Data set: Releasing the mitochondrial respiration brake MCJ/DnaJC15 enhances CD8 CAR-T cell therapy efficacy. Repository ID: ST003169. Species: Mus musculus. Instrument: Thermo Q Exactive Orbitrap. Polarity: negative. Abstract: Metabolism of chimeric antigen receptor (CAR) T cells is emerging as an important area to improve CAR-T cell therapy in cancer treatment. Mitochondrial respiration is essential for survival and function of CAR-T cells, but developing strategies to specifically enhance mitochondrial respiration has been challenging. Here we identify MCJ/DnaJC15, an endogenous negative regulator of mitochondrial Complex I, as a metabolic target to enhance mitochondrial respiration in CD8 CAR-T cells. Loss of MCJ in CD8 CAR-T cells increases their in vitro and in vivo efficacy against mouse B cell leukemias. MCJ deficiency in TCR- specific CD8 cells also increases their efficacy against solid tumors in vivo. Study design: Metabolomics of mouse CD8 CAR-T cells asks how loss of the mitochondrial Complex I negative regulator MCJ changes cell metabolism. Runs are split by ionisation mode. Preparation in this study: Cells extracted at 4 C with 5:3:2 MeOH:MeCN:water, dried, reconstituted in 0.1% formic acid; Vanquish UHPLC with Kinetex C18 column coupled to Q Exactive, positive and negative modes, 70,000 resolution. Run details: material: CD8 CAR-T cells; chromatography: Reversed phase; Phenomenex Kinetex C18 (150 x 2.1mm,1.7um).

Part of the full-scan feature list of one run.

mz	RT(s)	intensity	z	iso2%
78.919	3	2.8e5	-	-
75.009	4	2.0e5	-	-
98.025	4	2.0e5	-	-
98.025	5	1.8e5	-	-
89.024	5	1.2e5	-	-
121.030	5	1.1e5	-	-
78.919	5	2.7e5	-	-
74.025	6	1.7e5	-	-
84.991	6	1.2e5	-	-
121.030	6	9.9e4	-	-
188.972	7	3.4e5	-	-
83.025	8	4.1e5	-	-
75.009	8	2.0e5	-	-
98.025	8	2.0e5	-	-
121.030	8	1.0e5	-	-
80.917	9	2.9e5	-	-
126.965	9	4.2e5	-	-
78.919	9	2.9e5	-	-
74.025	9	1.7e5	-	-
120.032	9	1.0e5	-	-
188.972	9	3.3e5	-	-
117.929	10	1.1e5	-	-
103.004	10	1.0e5	-	-
74.025	10	1.7e5	-	-
86.025	11	1.0e5	-	-
78.919	11	2.9e5	-	-
75.009	11	2.4e5	-	-
75.009	13	2.0e5	-	-
187.010	13	1.3e5	-	-
80.917	13	2.7e5	-	-
98.025	13	2.1e5	-	-
121.030	13	1.1e5	-	-
86.025	13	1.1e5	-	-
78.919	13	2.8e5	-	-
161.046	13	1.1e5	-	-
103.040	13	8.7e4	-	-
188.972	14	3.6e5	-	-
80.917	14	2.9e5	-	-
89.024	14	1.3e5	-	-
96.970	15	1.9e5	-	-
120.032	15	1.2e5	1	-
127.001	16	5.3e5	-	-
80.917	16	3.0e5	-	-
74.025	16	1.6e5	-	-
187.010	16	1.4e5	-	-
112.986	17	2.8e5	1	-
98.025	17	2.0e5	-	-
188.972	17	3.3e5	-	-
120.032	18	1.1e5	-	-
75.009	18	2.3e5	-	-
89.024	19	1.2e5	-	-
121.030	19	1.2e5	-	-
120.032	20	1.3e5	-	-
171.103	20	8.1e4	-	-
126.965	20	3.9e5	-	-
89.024	20	1.2e5	-	-
78.919	20	3.2e5	-	-
74.025	20	1.8e5	-	-
115.051	21	1.1e5	-	-
86.025	21	1.1e5	-	-
165.019	21	2.5e5	-	-
161.046	21	1.1e5	-	-
98.025	22	2.2e5	-	-
160.977	22	1.4e5	-	-
147.959	23	7.0e4	-	-
75.009	23	2.5e5	-	-
109.041	23	6.8e4	-	-
80.917	23	2.9e5	-	-
96.970	23	1.7e5	-	-
194.906	23	1.7e5	-	-
165.019	24	2.4e5	-	-
86.025	24	1.1e5	-	-
74.025	24	1.7e5	-	-
120.032	25	1.2e5	-	-
126.965	25	3.8e5	-	-
80.917	26	2.8e5	-	-
96.970	26	1.7e5	-	-
120.032	26	1.3e5	-	-
174.956	26	6.7e4	-	-
74.025	26	1.7e5	-	-
187.010	27	1.2e5	1	-
121.030	27	1.1e5	-	-
74.025	28	1.6e5	-	-
83.025	28	4.6e5	-	-
98.025	28	2.3e5	-	-
126.965	29	4.1e5	-	-
75.009	29	2.3e5	-	-
89.024	29	1.3e5	-	-
86.025	29	1.1e5	-	-
174.956	29	6.9e4	-	-
78.919	29	2.8e5	-	-
120.032	29	1.2e5	-	-
115.051	30	1.2e5	-	-
161.046	30	1.1e5	-	-
236.971	30	6.6e4	-	-
127.001	30	5.5e5	-	-
235.974	30	1.6e5	-	-
121.030	30	1.1e5	-	-
188.972	31	3.1e5	-	-
165.019	31	2.6e5	-	-
174.956	31	6.1e4	-	-
74.025	31	1.6e5	-	-
120.032	31	1.2e5	-	-
126.965	31	3.7e5	-	-
174.956	32	6.6e4	-	-
78.919	32	2.7e5	-	-
75.009	32	2.5e5	-	-
221.958	32	6.2e4	-	-
117.929	33	8.9e4	-	-
234.976	33	1.7e5	-	-
74.025	33	1.7e5	-	-
177.968	33	6.7e4	-	-
98.025	33	2.1e5	-	-
115.051	34	1.1e5	-	-
119.947	34	8.6e4	-	-
96.970	34	4.2e5	-	-
94.925	34	3.3e5	-	-
192.959	34	5.4e4	-	-
197.808	34	3.8e5	-	-
135.895	34	2.5e5	1	38
174.956	34	7.5e4	-	-
78.919	34	2.9e5	-	-
103.004	34	1.9e5	-	-
268.801	34	1.7e5	-	-
132.900	34	1.3e5	-	-
98.967	34	1.1e5	-	-
150.887	34	9.9e4	1	-
168.914	34	8.4e4	-	-
210.842	34	6.1e4	-	-
152.872	34	5.4e4	-	-
225.986	34	5.3e4	-	-
80.917	35	3.4e5	-	-
178.859	35	1.6e5	-	-
150.890	35	1.5e5	-	-
270.798	35	1.4e5	-	-
200.965	35	1.2e5	-	-
182.862	35	1.1e5	-	-
266.804	35	9.9e4	-	-
179.860	35	9.0e4	-	-
176.859	35	7.8e4	-	-
320.743	35	6.4e4	-	-
180.856	35	5.0e4	-	-
96.970	35	6.1e5	-	-
126.965	35	4.3e5	-	-
180.860	35	2.2e5	-	-
174.861	35	1.4e5	-	-
144.870	35	5.9e5	-	-
96.922	35	2.5e5	-	-
182.857	35	8.9e4	-	-
223.927	35	8.8e4	-	-
306.077	36	4.0e5	1	-
194.906	36	1.6e5	-	-
171.041	36	1.5e5	-	-
177.860	36	1.5e5	-	-
169.831	36	1.2e5	-	-
203.067	36	6.3e4	-	-
154.869	36	6.1e4	-	-
76.988	36	1.1e5	-	-
233.078	36	8.3e4	-	-
219.969	36	6.1e4	-	-
174.840	36	5.5e4	-	-
80.975	36	2.2e5	-	-
72.943	36	1.4e5	-	-
132.946	36	1.3e5	-	-
447.063	36	5.0e4	-	-
80.917	36	3.2e5	-	-
333.059	36	1.7e5	-	-
100.934	36	1.2e5	-	-
189.052	36	7.4e4	-	-
176.859	36	6.2e4	-	-
425.081	37	6.1e5	1	9
153.869	37	2.4e5	-	-
102.056	37	2.4e5	-	-
70.946	37	2.0e5	-	-
88.040	37	1.8e5	-	-
133.014	37	7.3e4	-	-
115.004	37	6.6e4	-	-
324.094	37	4.8e5	1	-
241.012	37	1.3e5	-	-
445.053	37	1.3e5	-	-
193.035	37	1.3e5	-	-
259.022	37	1.2e5	-	-
171.041	37	1.2e5	-	-
694.667	37	9.2e4	-	-
220.940	37	8.2e4	-	-
172.843	37	6.2e4	-	-
99.926	37	5.6e4	-	-
72.943	37	2.1e5	-	-
245.043	37	1.7e5	-	-
155.866	37	1.5e5	-	-
838.672	37	9.4e4	-	-
125.946	37	7.0e4	-	-
874.007	37	6.9e4	-	-
836.675	37	6.2e4	3	-
123.949	37	6.1e4	-	-
872.676	37	5.1e4	-	-
354.986	37	5.1e4	-	-
303.980	37	5.0e4	-	-
80.975	37	3.9e5	-	-
140.976	37	3.0e5	-	-
195.976	37	2.5e5	-	-
193.979	37	2.0e5	-	-
838.006	37	1.5e5	-	-
197.973	37	1.2e5	-	-
836.009	37	9.5e4	-	-
696.664	37	8.1e4	-	-
248.979	37	7.6e4	-	-
498.325	37	7.5e4	-	-
329.483	37	7.1e4	-	-
658.666	37	7.0e4	-	-
301.983	37	6.8e4	-	-
693.336	37	6.1e4	-	-
80.002	37	6.1e4	-	-
462.989	37	6.1e4	-	-
641.664	37	6.0e4	-	-
785.004	37	5.9e4	-	-
605.663	37	5.7e4	-	-
500.322	37	5.0e4	-	-
148.864	38	5.5e5	-	-
315.042	38	5.2e5	-	-
166.837	38	4.0e5	-	-
168.832	38	4.0e5	-	-
142.973	38	3.0e5	-	-
82.972	38	2.1e5	-	-
308.099	38	2.0e5	-	-
199.805	38	1.9e5	-	-
239.017	38	1.9e5	-	-
87.973	38	1.6e5	-	-
89.970	38	1.3e5	-	-
159.845	38	1.2e5	-	-
625.186	38	9.6e4	-	-
165.040	38	5.9e4	-	-
195.051	38	5.7e4	-	-
104.035	38	4.9e5	-	-
204.825	38	3.5e5	-	-
195.811	38	3.3e5	-	-
135.030	38	2.8e5	-	-
132.886	38	2.7e5	-	-
72.993	38	2.2e5	-	-
161.842	38	1.9e5	-	-
156.896	38	1.4e5	-	-
198.934	38	1.1e5	-	-
200.932	38	1.1e5	-	-
202.929	38	8.1e4	-	-
342.000	38	7.1e4	-	-
262.784	38	5.6e5	-	-
210.932	38	4.8e5	-	-
200.965	38	4.3e5	-	-
260.787	38	3.8e5	-	-
131.046	38	3.7e5	-	-
146.947	38	3.2e5	-	-
155.911	38	3.0e5	-	-
204.004	38	3.0e5	-	-
189.989	38	2.5e5	-	-
154.899	38	2.4e5	-	-
157.908	38	2.1e5	-	-
206.002	38	1.2e5	-	-
119.947	38	6.3e5	-	-
181.966	38	3.6e5	-	-
214.836	38	3.5e5	-	-
121.944	38	2.1e5	-	-
276.055	38	2.1e5	-	-
402.779	39	5.6e5	-	-
203.020	39	4.2e5	-	-
172.958	39	3.6e5	-	-
494.810	39	3.0e5	-	-
160.915	39	6.2e5	-	-
222.868	39	6.0e5	-	-
302.874	39	6.0e5	-	-
470.766	39	5.9e5	-	-
606.741	39	5.8e5	-	-
438.849	39	5.6e5	-	-
300.877	39	5.5e5	-	-
484.790	39	5.4e5	-	-
496.807	39	5.4e5	-	-
358.843	39	5.1e5	-	-
162.913	39	4.9e5	-	-
242.918	39	4.9e5	-	-
436.852	39	4.8e5	-	-
129.976	39	4.7e5	-	-
416.802	39	4.6e5	-	-
610.735	39	4.4e5	-	-
620.761	39	3.8e5	-	-
426.831	39	3.7e5	-	-
440.846	39	2.3e5	-	-
498.805	39	2.0e5	-	-
616.770	39	6.2e5	-	-
564.795	39	5.8e5	-	-
632.782	39	5.8e5	-	-
574.824	39	5.6e5	-	-
642.811	39	5.6e5	-	-
504.838	39	5.3e5	-	-
494.819	39	5.0e5	-	-
686.754	39	4.9e5	-	-
708.802	39	4.8e5	-	-
630.786	39	4.7e5	-	-
684.757	39	4.4e5	-	-
143.035	39	4.4e5	-	-
676.725	39	4.2e5	-	-
232.897	39	4.1e5	-	-
284.086	39	3.9e5	-	-
688.748	39	3.9e5	-	-
552.777	39	3.7e5	-	-
698.775	39	3.0e5	-	-
566.793	39	2.8e5	-	-
244.915	39	2.7e5	-	-
368.872	39	2.6e5	-	-
576.821	39	2.6e5	-	-
768.758	39	2.2e5	-	-
634.780	39	2.1e5	-	-
508.795	39	2.1e5	-	-
314.861	39	2.0e5	-	-
754.741	39	1.9e5	-	-
372.859	39	1.8e5	-	-
440.807	39	1.8e5	-	-
161.994	39	1.7e5	-	-
338.995	39	1.4e5	-	-
640.814	40	6.0e5	-	-
254.944	40	6.0e5	-	-
710.799	40	5.7e5	-	-
402.938	40	5.4e5	-	-
652.840	40	5.0e5	-	-
696.783	40	4.8e5	-	-
694.786	40	4.1e5	-	-
624.958	40	3.7e5	-	-
246.945	40	3.6e5	-	-
448.839	40	3.6e5	-	-
596.871	40	3.5e5	-	-
420.996	40	3.5e5	-	-
664.858	40	3.2e5	-	-
518.824	40	3.2e5	-	-
692.946	40	2.9e5	-	-
530.880	40	2.9e5	-	-
184.960	40	2.6e5	-	-
778.786	40	2.5e5	-	-
156.975	40	2.4e5	-	-
380.852	40	2.3e5	-	-
472.922	40	2.2e5	-	-
450.836	40	2.2e5	-	-
574.785	40	2.1e5	-	-
436.860	40	2.0e5	-	-
614.930	40	1.9e5	-	-
732.846	40	1.9e5	-	-
462.855	40	1.9e5	-	-
532.839	40	1.7e5	-	-
642.772	40	1.6e5	-	-
724.814	40	1.3e5	-	-
638.824	40	6.2e5	-	-
704.815	40	5.6e5	-	-
516.827	40	5.3e5	-	-
322.893	40	5.0e5	-	-
718.831	40	5.0e5	-	-
276.992	40	4.6e5	-	-
720.827	40	3.9e5	-	-
118.970	40	3.8e5	-	-
472.884	40	3.8e5	-	-
714.844	40	3.5e5	-	-
334.950	40	3.4e5	-	-
556.971	40	3.3e5	-	-
528.884	40	3.3e5	-	-
584.814	40	3.1e5	-	-
264.934	40	3.1e5	-	-
604.872	40	3.0e5	-	-
490.981	40	3.0e5	-	-
742.875	40	2.9e5	-	-
460.897	40	2.8e5	-	-
776.790	40	2.7e5	-	-
84.991	40	2.6e5	-	-
772.802	40	2.5e5	-	-
644.770	40	2.4e5	-	-
662.868	40	2.4e5	-	-
786.818	40	2.3e5	-	-
722.818	40	2.2e5	-	-
608.897	40	2.2e5	-	-
788.814	40	2.1e5	-	-
598.868	40	2.0e5	-	-
156.028	40	1.8e5	-	-
666.856	40	1.8e5	-	-
352.074	40	1.7e5	-	-
730.856	40	1.7e5	-	-
636.984	40	1.7e5	-	-
760.933	40	1.6e5	-	-
774.949	40	1.1e5	-	-
140.986	40	6.1e5	-	-
400.909	40	6.0e5	-	-
616.929	40	5.8e5	-	-
634.987	40	5.8e5	-	-
101.024	40	5.8e5	-	-
526.855	40	5.5e5	-	-
213.049	40	5.4e5	-	-
645.016	40	5.0e5	-	-
455.069	40	4.9e5	-	-
594.881	40	4.9e5	-	-
390.880	40	4.7e5	-	-
594.843	40	4.7e5	-	-
540.871	40	4.3e5	-	-
670.901	40	4.0e5	-	-
728.860	40	3.9e5	-	-
482.912	40	3.8e5	-	-
550.900	40	3.7e5	-	-
